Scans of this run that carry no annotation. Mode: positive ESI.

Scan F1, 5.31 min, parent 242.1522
strong (>30%): 198.089 184.076 159.066
medium (5-30%): 242.151 227.080 226.070 207.049 196.077 194.114 194.083 193.076 188.097 179.056 172.075 167.069 166.965 158.062 145.047 128.045 115.934 111.974 90.005

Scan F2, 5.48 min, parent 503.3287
strong (>30%): 260.165 245.173 244.168
medium (5-30%): 495.017 355.941 348.023 333.119 326.157 291.110 286.768 283.184 260.076 255.121 241.012 240.093 218.940 159.065 158.053 146.983 140.070 112.902 84.082

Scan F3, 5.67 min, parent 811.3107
strong (>30%): 425.137
medium (5-30%): 440.447 427.136 426.140 409.159 267.128 236.057 132.987
weak (<5%): 622.908 494.355 428.141 426.209 423.096 423.030 422.258 420.891 418.703 301.112 286.143 247.296 184.078 171.014

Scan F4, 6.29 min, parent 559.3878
strong (>30%): 289.201 288.195 273.203 272.199
medium (5-30%): 478.149 441.047 390.934 324.942 294.191 288.242 284.044 279.131 273.288 270.188 229.036 199.182 172.084 160.074 155.059 150.099 139.107 97.989

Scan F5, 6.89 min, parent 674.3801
strong (>30%): 674.381 503.238 381.262 333.116 315.107 184.072
medium (5-30%): 666.480 612.321 528.332 527.316 504.250 447.253 382.259 381.325 363.342 357.191 334.118 316.101 211.130 183.163 177.154 162.053

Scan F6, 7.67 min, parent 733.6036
strong (>30%): 378.299 184.074
medium (5-30%): 380.351 380.305 379.302 185.079
weak (<5%): 591.519 589.546 381.361 380.247 378.384 368.292 333.151 333.008 286.981 274.198 168.035 156.162 155.029 97.100 95.045 86.101

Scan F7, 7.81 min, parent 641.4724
strong (>30%): 343.221
medium (5-30%): 346.241 345.240 344.260 344.223 321.241
weak (<5%): 343.265 245.229

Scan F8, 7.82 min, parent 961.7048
strong (>30%): 664.458 663.454 343.221
medium (5-30%): 665.459 663.106 661.453 661.407 659.442 657.443 367.221 361.199 344.225 241.973
weak (<5%): 940.589 725.563 660.416 635.607 442.267 368.226 345.213 184.078 160.089

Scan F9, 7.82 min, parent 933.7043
strong (>30%): 636.458 635.457 343.219
medium (5-30%): 887.521 666.499 641.463 638.461 637.459 634.413 373.234 355.211 343.285 341.204 338.277 337.281 321.238 299.259 257.247 235.062 202.111 169.825 132.106

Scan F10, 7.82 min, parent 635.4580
strong (>30%): 355.215 337.211
medium (5-30%): 374.231 373.221 356.217 343.224 341.193 336.717 335.118 333.250 321.238 317.198 305.251 299.262 281.244 264.265 211.131 184.073 165.123 139.112 139.035 123.116

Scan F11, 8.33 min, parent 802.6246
strong (>30%): 184.073
medium (5-30%): 762.585 702.612 661.604 660.598 659.598 652.959 619.662 619.553 523.268 326.373 308.322 265.275 263.118 261.052 186.077 185.072 135.123 113.136 105.065 95.087 87.909

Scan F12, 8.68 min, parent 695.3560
strong (>30%): 659.283 637.306 581.236
medium (5-30%): 657.966 638.451 638.313 636.915 583.242 582.365 582.238 552.530 551.498 525.182 417.918 413.270 397.351 393.091 286.273 239.234 215.135 184.075 145.100

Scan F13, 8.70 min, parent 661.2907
strong (>30%): 659.286
medium (5-30%): 661.300 613.540 551.329 539.106 529.351 427.239 392.157 391.162 381.263 354.195 325.243 312.293 271.119 266.991 265.208 264.264 242.195 167.034 125.084 124.994 104.107

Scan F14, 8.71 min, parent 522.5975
strong (>30%): 522.597
medium (5-30%): 520.585 506.379 479.363 441.356 420.168 405.291 306.767 293.254 293.114 271.319 270.311 265.276 242.059 216.824 210.110 184.071 170.993 155.007 112.111 99.083 76.078

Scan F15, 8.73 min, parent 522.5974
strong (>30%): 522.595
medium (5-30%): 443.129 391.374 377.311 375.282 352.230 293.142 288.204 270.321 267.921 264.280 256.266 242.010 209.140 184.075 155.009 142.080 133.099 124.998 114.128 104.103 85.100

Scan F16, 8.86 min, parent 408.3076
strong (>30%): 264.272 184.074
medium (5-30%): 355.281 334.176 265.272 262.254 250.185 249.969 232.073 223.966 219.216 206.149 183.087 182.082 178.089 153.159 139.021 136.998 124.997 105.069 98.984 86.097

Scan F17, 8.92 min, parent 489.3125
strong (>30%): 489.311
medium (5-30%): 487.279 442.214 378.003 368.815 364.165 363.166 349.320 333.251 303.217 295.110 289.110 285.219 284.300 212.100 201.044 169.101 164.060 144.077 140.068 118.072 108.088

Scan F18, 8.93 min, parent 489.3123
strong (>30%): 489.312
weak (<5%): 487.369 436.355 433.942 423.234 380.968 315.664 307.112 298.043 295.256 260.236 247.248 231.141 225.196 212.098 208.166 201.053 195.096 187.081 184.067 95.085 86.095

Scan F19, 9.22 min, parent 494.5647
strong (>30%): 494.564
medium (5-30%): 479.314 385.068 301.808 288.143 270.089 260.197 253.046 242.288 226.280 212.091 211.145 184.070 183.116 168.074 165.087 155.034 155.009 154.068 146.110 146.064 105.068

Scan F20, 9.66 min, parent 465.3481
strong (>30%): 406.293 405.291 378.294 377.297
medium (5-30%): 465.354 462.389 424.308 423.342 423.303 407.289 405.364 377.339 377.238 368.345 354.336 326.305 321.342 280.300 266.287 240.263 203.064 89.061

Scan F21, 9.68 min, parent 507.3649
strong (>30%): 507.369 505.399 489.460 465.340 464.349 463.433 462.454 457.334 370.147 286.314 256.257 244.279 226.199 210.225 177.109 143.003 132.099 131.007 111.028 110.856 109.101 97.098

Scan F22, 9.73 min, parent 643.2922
strong (>30%): 643.291
medium (5-30%): 639.528 590.506 578.430 541.139 508.536 503.309 453.115 439.288 409.324 403.369 391.241 375.182 363.341 287.179 283.281 271.205 226.155 169.078
weak (<5%): 382.184 184.075 125.071

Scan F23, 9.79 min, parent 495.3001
strong (>30%): 495.300
medium (5-30%): 475.476 432.310 363.015 297.072 279.962 270.315 242.285 217.164 154.194 105.072 101.073 86.114
weak (<5%): 493.573 408.922 363.199 317.273 259.272 203.178 197.064 184.073 103.072

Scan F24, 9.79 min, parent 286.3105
strong (>30%): 188.070 186.053 175.063
medium (5-30%): 284.291 270.187 200.065 199.059 194.082 189.076 188.098 186.087 186.079 183.933 176.071 172.831 147.067 146.061 142.068 139.131 130.064 110.033 77.041

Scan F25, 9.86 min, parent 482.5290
strong (>30%): 482.526 480.548 254.283
medium (5-30%): 480.429 466.514 464.524 450.392 438.370 332.861 296.346 282.319 282.134 272.331 266.731 258.283 255.286 242.291 226.247 222.255 205.054 155.009 96.090

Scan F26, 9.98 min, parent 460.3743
strong (>30%): 460.375 418.329
medium (5-30%): 457.430 440.441 418.221 412.271 347.174 289.109 270.235 258.977 242.139 236.230 226.151 211.087 184.072 180.174 178.038 161.129 154.086 137.086 127.066 98.981

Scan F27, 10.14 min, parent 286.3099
strong (>30%): 188.070 186.054 176.065 175.063 147.067
medium (5-30%): 246.134 215.079 204.097 202.088 200.064 189.109 187.057 184.081 167.158 159.066 158.053 146.061 144.082 124.086 111.080 106.068 83.059

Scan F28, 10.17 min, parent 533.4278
strong (>30%): 533.426 492.387 491.380 284.297 282.284 207.178
medium (5-30%): 531.546 531.391 530.280 485.594 475.324 453.220 424.462 379.299 340.354 268.305 264.267 249.161 238.731 233.100 175.141 81.065

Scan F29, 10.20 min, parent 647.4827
strong (>30%): 647.479 645.465
medium (5-30%): 645.625 645.527 644.596 490.242 478.127 433.312 413.362 391.241 377.221 333.231 319.226 291.191 282.278 264.267 264.163 262.253 197.094 184.069 121.077 93.070

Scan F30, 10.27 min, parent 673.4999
strong (>30%): 673.503 671.484
medium (5-30%): 670.569 633.033 525.398 501.433 470.331 438.363 429.287 393.217 387.264 336.217 335.214 318.155 311.264 309.164 279.174 184.072 182.101 163.111 121.066 89.059

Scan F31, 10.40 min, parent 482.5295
strong (>30%): 482.530 282.314
medium (5-30%): 480.548 480.461 464.517 438.377 338.376 337.377 325.351 280.288 258.273 254.287 240.272 228.270 226.252 216.254 203.104 181.102 151.111 124.086 104.008 98.100

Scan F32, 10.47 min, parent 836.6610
strong (>30%): 836.661 184.073
medium (5-30%): 834.588 833.635 781.589 781.544 776.586 748.111 696.590 672.621 652.596 650.526 575.501 556.167 362.193 283.010 212.095 195.151 159.102 146.979 117.092 86.095

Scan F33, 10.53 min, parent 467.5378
strong (>30%): 467.536 326.305 322.344
medium (5-30%): 451.520 448.383 408.189 381.833 368.353 335.755 333.250 327.351 323.349 310.027 284.312 280.302 242.286 240.268 239.090 215.258 184.896 160.028 85.101

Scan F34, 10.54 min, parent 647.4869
strong (>30%): 647.487
medium (5-30%): 645.586 645.486 610.591 587.543 477.477 459.139 451.944 391.231 335.221 283.228 282.319 264.269 184.076 177.064 102.077 80.947
weak (<5%): 645.009 603.518 378.203 133.088 132.092

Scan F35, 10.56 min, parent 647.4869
strong (>30%): 647.489
medium (5-30%): 645.627 645.388 644.479 627.590 586.394 476.305 391.249 360.256 359.438 335.218 314.282 313.269 264.269 260.166 227.128 214.181 205.058 119.080 109.103 99.041 85.098

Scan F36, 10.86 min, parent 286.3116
strong (>30%): 188.072 186.054 175.063 147.067
medium (5-30%): 228.114 204.131 200.073 189.075 188.124 184.089 176.069 175.095 174.056 159.068 146.060 133.051 130.064 124.087 123.094 118.978 116.054 104.047

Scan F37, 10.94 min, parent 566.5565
strong (>30%): 310.309 282.281 265.271 264.270
medium (5-30%): 547.470 464.518 362.342 285.837 284.301 281.296 269.297 252.268 222.882 211.209 194.148 191.083 184.986 161.105 159.005 150.133 117.955 102.091

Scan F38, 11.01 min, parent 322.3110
strong (>30%): 322.310
medium (5-30%): 320.167 319.139 294.154 280.126 279.150 249.113 239.109 238.102 237.112 236.207 215.125 213.118 210.047 205.075 193.081 172.113 144.077 140.108 104.118 97.102 97.053

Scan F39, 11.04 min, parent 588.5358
strong (>30%): 588.542
medium (5-30%): 586.592 586.554 585.620 569.548 545.383 543.414 539.102 520.512 481.512 479.363 458.339 387.468 385.319 303.847 284.323 277.255 237.109 189.088 187.141 178.124 107.080

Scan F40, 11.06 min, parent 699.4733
strong (>30%): 184.072
medium (5-30%): 697.486 680.451 678.627 660.174 642.489 632.483 631.498 623.386 613.568 503.120 441.255 412.348 358.344 264.269 222.127 222.089 183.864 165.112 130.105 117.090 99.074

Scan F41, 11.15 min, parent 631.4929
strong (>30%): 631.498 629.477
medium (5-30%): 546.652 451.247 402.261 373.241 349.320 349.250 348.967 342.341 338.417 319.226 307.259 271.238 265.205 233.244 226.251 205.124 188.114 177.112 167.158 166.093

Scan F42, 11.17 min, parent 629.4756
strong (>30%): 629.477
medium (5-30%): 619.691 460.451 412.079 347.179 317.213 264.276 239.234 176.071 117.069 95.089 86.095
weak (<5%): 627.470 585.536 375.261 318.215 279.224 217.152 156.135 155.183 85.100 81.074

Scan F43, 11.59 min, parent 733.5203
strong (>30%): 733.522 184.073
medium (5-30%): 731.565 695.479 645.376 596.471 592.529 589.525 490.512 434.335 353.227 288.194 286.251 286.180 276.153 230.999 226.971 155.111 135.002 125.071 91.052 86.099

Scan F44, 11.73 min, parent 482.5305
strong (>30%): 482.529 480.548
medium (5-30%): 480.514 464.515 415.335 354.170 268.296 258.282 256.267 255.286 254.290 254.110 239.149 227.262 226.951 226.251 212.248 189.014 176.066 165.924 148.007 141.089

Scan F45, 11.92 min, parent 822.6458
strong (>30%): 822.642
medium (5-30%): 820.644 819.586 766.604 745.586 646.559 641.499 628.607 623.373 594.856 553.406 551.625 544.385 537.302 435.388 392.047 295.126 264.274 185.045 184.075 167.129 161.135

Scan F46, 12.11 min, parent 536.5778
strong (>30%): 536.580
medium (5-30%): 534.579 496.461 495.453 467.379 451.183 353.284 337.366 329.116 311.316 299.308 284.295 283.270 282.312 282.279 267.138 254.286 207.894 176.076 151.146 116.050 88.078

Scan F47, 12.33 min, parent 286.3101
strong (>30%): 175.062 147.067 146.060
medium (5-30%): 243.115 229.154 215.089 200.070 189.082 188.070 187.057 186.057 185.142 181.830 181.083 176.067 162.049 161.092 158.061 146.088 132.080 130.078 112.136

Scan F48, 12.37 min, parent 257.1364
strong (>30%): 188.070 175.062 147.067 146.060
medium (5-30%): 240.121 226.127 215.095 207.060 202.125 197.092 189.074 175.130 173.089 162.077 150.104 148.077 146.041 136.090 115.054 108.036 104.010 48.022

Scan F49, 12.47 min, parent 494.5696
strong (>30%): 494.572
medium (5-30%): 492.551 270.322 242.283
weak (<5%): 483.554 397.893 358.145 326.369 283.351 276.179 258.276 254.286 253.045 249.148 238.220 226.255 210.155 205.113 170.192 170.096 140.069 85.106

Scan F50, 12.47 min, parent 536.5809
strong (>30%): 536.581
medium (5-30%): 284.297 282.284 264.270
weak (<5%): 534.595 451.224 359.086 336.367 300.187 282.318 281.296 271.321 270.984 270.317 256.263 254.248 240.275 229.023 190.025 174.149 158.965 90.977

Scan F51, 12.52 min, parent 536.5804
strong (>30%): 536.580
medium (5-30%): 284.298 282.280 265.273 264.270 256.263
weak (<5%): 461.333 336.362 312.333 285.299 284.328 283.281 282.882 282.316 264.314 254.285 240.273 133.068 124.111 123.119 102.092 102.056

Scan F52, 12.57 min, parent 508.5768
strong (>30%): 508.573
medium (5-30%): 506.554 503.359 492.552 337.960 325.327 314.078 284.328 283.326 282.306 279.116 271.271 256.263 254.277 238.247 204.991 184.887 158.963 138.077 111.115 95.092 54.071

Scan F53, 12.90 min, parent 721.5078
strong (>30%): 685.434
medium (5-30%): 686.454 685.576 684.177 666.485 664.479 663.454 608.407 607.395 592.495 577.521 560.787 551.333 542.484 412.398 355.409 316.297 260.930 221.116 186.120 125.009 119.067

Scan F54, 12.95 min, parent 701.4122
strong (>30%): 184.074
medium (5-30%): 701.411 699.611 680.465 643.532 635.514 633.486 632.561 618.526 591.392 492.232 348.195 298.033 268.733 226.952 185.083 166.103 162.050 133.087 124.996 80.946 56.018

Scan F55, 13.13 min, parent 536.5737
strong (>30%): 536.576
medium (5-30%): 533.542 498.317 498.264 482.514 400.184 300.307 285.819 282.305 282.278 281.302 280.115 270.311 264.266 264.095 259.287 235.913 190.023 188.074 173.092 147.017 131.009

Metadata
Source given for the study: Homo sapiens
Acquired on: maXis
Preparation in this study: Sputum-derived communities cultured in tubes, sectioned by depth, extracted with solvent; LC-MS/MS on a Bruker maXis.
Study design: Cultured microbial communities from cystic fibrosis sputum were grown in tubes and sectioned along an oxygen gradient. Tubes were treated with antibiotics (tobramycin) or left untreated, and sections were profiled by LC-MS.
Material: sputum culture section
Treatment: untreated
Project: 3D WinCF Tubes
